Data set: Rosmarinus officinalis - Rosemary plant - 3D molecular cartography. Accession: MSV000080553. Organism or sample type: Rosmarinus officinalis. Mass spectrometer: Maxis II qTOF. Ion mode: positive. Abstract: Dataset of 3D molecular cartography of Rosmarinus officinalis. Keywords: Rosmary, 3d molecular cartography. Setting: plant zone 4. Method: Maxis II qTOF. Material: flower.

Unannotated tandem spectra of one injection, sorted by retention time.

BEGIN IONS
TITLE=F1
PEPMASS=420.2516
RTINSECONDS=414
106.0657 17
267.1277 12
267.1667 9
276.1112 11
276.9905 3
295.1193 15
303.1183 9
309.1217 7
310.1256 6
322.1429 11
404.2071 6
420.2495 100
END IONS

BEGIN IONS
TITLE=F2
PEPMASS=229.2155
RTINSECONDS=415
83.0463 13
85.1005 12
103.0722 25
117.0906 8
145.1237 3
149.1361 8
159.1556 13
160.0874 8
229.2134 100
END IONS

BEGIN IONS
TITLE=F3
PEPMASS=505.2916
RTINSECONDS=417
149.0949 2
307.1651 12
337.1356 2
353.1678 100
353.2243 17
371.1704 1
505.2903 66
END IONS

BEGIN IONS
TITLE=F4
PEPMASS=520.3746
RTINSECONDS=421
476.7129 15
479.3501 100
480.1350 7
480.5010 8
481.8921 5
497.3493 23
END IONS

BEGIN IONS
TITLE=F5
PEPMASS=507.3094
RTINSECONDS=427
243.0948 6
308.1703 16
309.0032 7
309.1811 24
310.6864 11
355.1855 100
356.1961 7
361.3360 1
372.2974 2
373.1955 7
507.3033 71
END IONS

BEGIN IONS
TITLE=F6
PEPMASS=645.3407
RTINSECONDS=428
215.0626 4
304.0891 5
309.1966 11
310.1862 9
310.2875 2
313.1405 66
313.1809 13
314.1480 5
354.1698 9
355.1900 35
358.1203 6
578.5262 3
625.7183 3
645.3368 100
END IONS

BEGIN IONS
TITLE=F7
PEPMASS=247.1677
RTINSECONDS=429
99.0623 3
124.0869 100
124.1141 10
125.9362 4
125.9518 4
126.0478 4
189.1184 5
191.1084 5
201.1639 5
206.1342 5
247.1667 40
END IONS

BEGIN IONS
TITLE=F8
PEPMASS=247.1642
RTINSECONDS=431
124.0645 6
124.0870 100
148.0930 8
165.1193 6
189.1069 10
201.1579 5
206.1338 5
247.1657 37
END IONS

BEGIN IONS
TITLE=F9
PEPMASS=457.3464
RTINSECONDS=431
109.0984 7
163.1534 14
173.1307 8
202.1714 5
203.1818 6
208.0075 5
233.2197 4
247.1659 6
262.9142 2
411.3549 38
439.3692 5
457.3519 100
END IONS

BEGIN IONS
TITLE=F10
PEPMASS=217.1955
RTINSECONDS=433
119.0823 15
121.0471 13
121.1040 16
123.1163 17
133.1071 16
135.1147 18
149.1269 26
175.1478 15
200.0848 15
217.1972 100
END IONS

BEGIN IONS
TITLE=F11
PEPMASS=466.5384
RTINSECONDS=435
135.1148 100
396.1346 84
462.6979 65
END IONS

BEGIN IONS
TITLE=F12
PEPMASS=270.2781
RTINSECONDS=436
128.1068 8
130.1602 4
256.7930 21
270.2764 100
END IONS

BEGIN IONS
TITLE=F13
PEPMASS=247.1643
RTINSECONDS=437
107.0604 7
122.9574 3
124.0853 100
148.0865 4
189.1085 15
206.1363 10
END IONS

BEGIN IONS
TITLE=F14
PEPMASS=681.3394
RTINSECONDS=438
163.8188 14
194.1705 16
675.6517 5
681.3349 100
END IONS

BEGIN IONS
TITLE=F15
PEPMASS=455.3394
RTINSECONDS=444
91.0571 24
93.0791 19
95.0844 11
119.0870 17
135.1188 33
159.1209 16
163.1089 29
167.0102 21
171.1149 19
175.1457 13
177.1668 14
187.1443 20
189.1610 30
191.1744 20
193.1227 14
201.1583 13
201.1949 5
204.1808 13
205.1568 100
217.1902 15
241.2051 13
249.2052 5
271.2348 13
273.1929 10
313.2536 7
339.2347 17
409.3456 92
437.3347 16
END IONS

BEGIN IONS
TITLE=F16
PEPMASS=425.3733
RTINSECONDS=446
95.0881 14
107.0915 17
137.1326 17
159.1205 19
161.1340 62
187.1520 9
191.1810 100
215.1759 14
234.7583 5
235.2002 24
247.2033 24
407.3729 56
END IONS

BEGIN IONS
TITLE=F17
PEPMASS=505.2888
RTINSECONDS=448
353.1698 40
354.1836 13
355.1833 16
445.3036 28
505.2903 100
END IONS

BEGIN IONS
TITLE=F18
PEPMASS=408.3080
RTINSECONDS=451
81.0028 7
81.0182 8
94.0330 13
95.0339 6
96.0053 9
108.0420 7
122.0577 7
136.0746 9
150.0820 5
164.1042 13
174.1418 6
178.1151 6
180.0491 6
181.1552 6
194.1126 8
206.1509 10
220.1678 20
221.1773 14
222.2168 6
236.1606 61
248.1626 12
250.1736 100
266.1718 44
320.8528 6
334.3017 7
362.2985 9
367.1865 5
406.2974 16
END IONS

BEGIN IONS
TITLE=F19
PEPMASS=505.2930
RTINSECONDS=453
191.1028 4
258.1272 3
265.2697 2
307.1711 8
308.1620 3
309.1678 3
310.1837 6
328.0976 3
342.1664 3
353.1703 3
354.1697 3
355.1926 10
356.1966 5
459.2847 16
459.9232 2
460.0768 1
502.0341 2
505.2909 100
END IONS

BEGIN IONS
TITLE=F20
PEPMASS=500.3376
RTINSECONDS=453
107.0855 14
151.1118 4
165.0889 10
191.1094 30
205.1221 8
210.1724 6
217.1228 27
245.1545 10
273.1501 10
285.1902 15
287.2017 83
311.1565 10
339.2272 12
343.1858 7
355.2299 19
437.3061 100
438.2996 11
465.2851 9
END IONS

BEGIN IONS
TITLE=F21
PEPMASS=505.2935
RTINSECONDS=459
192.1129 4
195.2447 2
307.1579 4
308.1935 5
309.1844 14
310.1860 2
353.1679 5
354.1846 11
355.1875 33
384.2373 6
478.9825 4
505.2993 100
END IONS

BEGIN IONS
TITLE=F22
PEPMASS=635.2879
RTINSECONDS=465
304.1443 23
382.2987 21
417.1801 7
418.2121 11
447.2092 4
490.2333 20
505.2226 27
572.7830 5
575.2407 4
576.6624 26
607.2869 15
635.2839 100
END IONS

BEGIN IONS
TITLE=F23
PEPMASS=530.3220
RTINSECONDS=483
199.0542 4
306.9409 3
307.1689 20
325.1685 4
353.1723 100
357.2395 2
371.1815 3
489.2996 97
489.3744 4
489.6647 2
490.2975 8
507.2982 3
530.3222 3
END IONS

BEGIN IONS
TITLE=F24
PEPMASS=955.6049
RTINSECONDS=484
158.0589 4
216.9494 2
307.1621 25
353.1714 100
354.1761 3
371.1725 9
371.2159 1
481.0236 4
488.2095 4
489.2987 92
490.1749 4
490.3030 10
490.8133 1
493.3490 2
507.2980 5
601.3380 2
819.4515 8
819.5270 4
820.4891 4
827.7198 5
955.5922 16
END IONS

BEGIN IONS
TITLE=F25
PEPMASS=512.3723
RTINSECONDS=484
137.1348 20
183.0811 18
183.1054 20
197.0928 22
200.0735 16
215.1056 32
217.1251 16
243.1342 50
245.1476 24
252.1441 21
267.1712 42
285.1817 100
287.2072 19
289.3134 8
291.7225 4
303.1874 15
331.1984 72
376.2480 31
453.1046 4
490.4390 22
512.3796 94
END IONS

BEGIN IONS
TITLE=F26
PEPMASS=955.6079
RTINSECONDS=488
199.0712 9
307.1781 9
353.1775 100
353.1903 68
371.1755 10
394.1981 5
489.3008 15
490.2876 10
491.0121 1
683.3531 7
819.4881 3
820.4786 4
955.6090 6
END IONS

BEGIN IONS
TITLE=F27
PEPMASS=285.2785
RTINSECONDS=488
83.0481 12
103.0810 12
104.1312 15
125.0985 11
197.0930 18
199.1525 15
201.1747 5
242.1286 9
243.1288 13
243.2063 12
267.1830 11
285.2760 100
END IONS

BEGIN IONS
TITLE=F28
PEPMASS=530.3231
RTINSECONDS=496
139.1538 4
307.1607 3
353.0925 7
353.1723 100
353.2158 4
353.7802 4
354.1857 9
371.1797 14
484.9914 2
489.2924 14
489.9732 1
END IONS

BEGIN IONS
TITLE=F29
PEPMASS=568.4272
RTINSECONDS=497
91.0533 9
107.0834 9
131.0899 9
132.0887 8
135.1172 9
137.0979 7
152.0614 7
157.1025 13
171.1181 23
181.1098 9
183.1158 23
189.1346 7
195.1132 14
197.1296 11
199.1387 8
209.1332 16
217.1578 9
221.1337 13
235.1426 7
237.1619 8
263.1774 17
269.1888 9
275.1776 8
304.7998 8
338.2568 28
415.2991 13
476.3708 25
568.4250 100
END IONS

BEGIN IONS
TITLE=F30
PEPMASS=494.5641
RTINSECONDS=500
251.2518 3
362.2962 1
413.9010 3
417.2891 1
421.6661 2
490.6773 2
491.9066 1
494.5654 100
END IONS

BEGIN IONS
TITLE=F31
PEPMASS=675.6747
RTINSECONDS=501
97.1011 17
135.1193 15
170.1458 12
177.1584 12
321.3144 35
322.3891 4
323.7541 6
338.2202 5
338.3441 100
338.7432 6
338.9152 3
340.3073 3
END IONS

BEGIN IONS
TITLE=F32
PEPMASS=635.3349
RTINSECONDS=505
184.8966 10
306.1602 38
307.1615 21
307.2033 22
308.8187 4
495.5745 17
635.3388 100
END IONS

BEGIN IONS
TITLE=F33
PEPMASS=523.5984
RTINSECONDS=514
168.9191 5
408.7367 10
415.7437 2
523.5952 100
END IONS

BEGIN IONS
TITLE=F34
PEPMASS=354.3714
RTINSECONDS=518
102.0924 5
284.2954 29
287.2177 6
310.0733 5
354.3699 100
END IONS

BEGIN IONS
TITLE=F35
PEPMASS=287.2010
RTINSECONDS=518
113.0666 6
129.0696 4
131.0503 10
137.0931 6
149.0560 6
163.0703 23
163.1099 7
165.0937 10
171.0782 5
171.1146 7
174.0671 9
175.0757 25
177.0871 6
179.1087 5
183.0787 4
189.0866 9
191.1057 76
199.1117 11
202.0966 11
205.1203 47
205.1616 4
217.1203 40
228.1682 5
229.1030 5
231.1417 8
245.1580 15
272.1714 6
287.2045 100
END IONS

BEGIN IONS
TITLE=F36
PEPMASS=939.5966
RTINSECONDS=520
353.1713 12
924.9584 5
939.5951 100
END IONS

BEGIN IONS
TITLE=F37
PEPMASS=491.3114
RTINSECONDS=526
159.9342 13
307.1784 12
309.1991 24
353.1750 9
354.1695 12
354.3341 3
355.1902 100
END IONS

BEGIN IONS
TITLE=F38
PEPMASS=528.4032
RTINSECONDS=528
81.0744 14
205.1282 58
206.0710 8
217.1283 4
219.1381 24
231.1326 14
244.1435 9
301.2209 100
347.2038 8
END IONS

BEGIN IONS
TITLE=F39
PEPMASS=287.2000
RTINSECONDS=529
123.1166 8
125.0721 12
131.0480 19
163.0751 23
164.1223 10
165.0864 14
174.0687 12
175.0694 18
177.0901 11
188.0809 21
191.1095 42
203.1145 26
205.1209 85
217.1275 53
231.1512 11
244.1906 14
245.1504 51
245.1764 14
287.2028 100
END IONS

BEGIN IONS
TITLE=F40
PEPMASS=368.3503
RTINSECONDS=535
70.0613 2
282.3155 46
282.3496 5
285.1794 8
298.3092 7
308.3322 12
326.3466 22
326.7082 3
326.9275 3
368.3477 100
END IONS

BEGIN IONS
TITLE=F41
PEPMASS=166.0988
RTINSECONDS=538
80.9455 3
107.0848 7
108.0604 3
115.9982 2
116.9314 1
117.0991 2
117.8490 3
122.8583 2
123.0677 3
124.0866 70
125.1139 3
126.0652 3
129.0401 2
148.0890 2
149.0782 7
166.0978 100
END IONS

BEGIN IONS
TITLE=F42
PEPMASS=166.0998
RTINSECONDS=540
107.1242 1
121.0733 2
123.0787 3
124.0864 46
124.1108 2
125.0709 11
166.0980 100
END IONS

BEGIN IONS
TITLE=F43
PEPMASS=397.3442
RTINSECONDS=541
97.0618 5
109.0642 24
123.0941 8
147.1156 11
175.1477 6
205.1983 5
206.1848 7
231.2259 7
281.2248 4
313.2454 5
397.3482 100
END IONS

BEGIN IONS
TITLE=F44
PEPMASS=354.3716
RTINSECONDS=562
142.0222 9
350.0393 3
354.3731 100
END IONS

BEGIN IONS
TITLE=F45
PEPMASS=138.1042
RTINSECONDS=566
98.6095 11
120.0433 6
138.1004 100
END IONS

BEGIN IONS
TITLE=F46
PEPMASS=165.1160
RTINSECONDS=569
107.1039 2
124.0862 19
147.0870 6
148.0831 27
165.1143 100
END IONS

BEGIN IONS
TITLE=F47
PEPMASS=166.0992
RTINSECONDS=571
84.0459 4
121.0760 3
124.0869 79
125.0692 7
125.0775 10
126.0635 1
148.0823 4
149.0783 3
166.0984 100
END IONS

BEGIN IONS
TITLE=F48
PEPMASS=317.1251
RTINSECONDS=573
150.0987 32
317.1258 100
END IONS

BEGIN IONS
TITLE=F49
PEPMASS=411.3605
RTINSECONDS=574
97.0656 14
213.1736 9
219.1741 13
411.3582 100
END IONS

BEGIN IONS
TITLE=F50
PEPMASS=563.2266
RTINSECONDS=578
482.7304 100
END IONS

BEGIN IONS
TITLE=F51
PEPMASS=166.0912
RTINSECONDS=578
124.0878 100
125.0835 27
147.9247 1
149.0657 1
END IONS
